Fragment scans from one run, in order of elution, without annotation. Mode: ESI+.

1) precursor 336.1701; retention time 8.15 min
336.1750 100
306.1420 24
291.1530 8
291.1347 41
290.1244 26
276.1196 36
261.1559 5
260.0868 39
247.1232 9
234.8773 9
234.1139 7
232.0880 2
220.0975 7
208.0871 17
204.0717 2
193.0852 6
190.0693 2
147.9872 4
120.0757 9
72.0831 3

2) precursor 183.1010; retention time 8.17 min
165.0533 11
141.9555 7
139.0750 100
125.0623 48
124.0550 23
124.0464 23
113.9655 9
100.9332 12
99.0434 8
97.9700 80
96.9437 8
96.9340 8
85.0299 20
80.9738 7
77.0406 24
72.9365 31
71.9286 16
68.9987 9
67.9389 9
62.9840 7
56.9448 99
55.9360 35

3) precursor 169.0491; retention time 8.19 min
115.0559 5
109.0290 64
81.0351 100
72.0856 5
53.0420 51
51.0250 7

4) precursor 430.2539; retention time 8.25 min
412.2370 14
371.1012 10
317.1777 9
317.1593 13
218.0995 100
217.1442 23
213.1594 19
185.1705 8
185.1599 23
172.1001 16
130.0479 21
86.0952 33
84.0462 18
72.0868 15

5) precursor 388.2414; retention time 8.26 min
371.3010 13
371.0920 21
355.0736 49
355.0564 43
344.1561 24
281.0479 11
267.0001 100
265.0258 8
250.9698 17
248.9892 16
207.0260 7
202.9989 7
188.0747 7
182.0400 9
178.9618 7
130.0918 27
129.0565 17
101.0586 10
73.0477 28

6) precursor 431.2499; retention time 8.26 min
385.1566 21
298.2101 19
247.1212 23
219.1086 5
218.1039 40
213.1258 100
185.1559 5
170.0945 19
120.0806 16
86.0984 20
80.9745 13

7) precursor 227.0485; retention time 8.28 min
210.1327 55
169.1122 12
168.9764 37
167.9178 37
154.0672 47
132.9030 11
127.0593 42
113.9618 50
113.0740 100
96.0669 65
95.0580 14
84.9578 17
72.9382 24
59.0515 14
55.0582 63

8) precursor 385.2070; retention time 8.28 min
254.1259 7
226.1186 100
212.0610 10
170.0952 11
168.0659 9
132.0991 14
127.0505 31
99.0554 9
86.0991 10
72.0826 10
56.0523 10

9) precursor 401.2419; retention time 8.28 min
251.1364 25
217.1318 31
188.1038 22
187.1276 14
170.0981 100
147.0858 13
147.0749 35
145.1048 29
144.1040 83
130.0534 18
97.9901 5

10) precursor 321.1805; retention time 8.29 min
321.1774 100
275.0846 19
224.1274 4
189.0444 8
172.8654 4
170.0899 35
158.1005 4
120.0768 28
70.0668 89

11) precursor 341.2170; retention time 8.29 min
251.0443 59
247.0555 58
229.0441 93
183.1180 100
165.0686 63
155.0711 31
147.1027 82
138.0854 43
131.1184 56
103.0801 25
91.0554 35
86.1008 57
77.0415 32
73.0670 100
72.0806 42

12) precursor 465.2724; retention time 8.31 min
279.0891 14
201.0456 5
187.1224 64
170.0953 100
168.0832 6
158.0951 52
155.0753 4
144.0806 7
143.0752 10

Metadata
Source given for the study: vinegar
Instrument: Agilent 5977B,  TripleTOF5600
Material: commercial vinegar
Data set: Comprehensive Metabolomic Comparison of Five Cereal Vinegars Using Non-Targeted and Chemical Isotope Labeling LC-MS Analysis
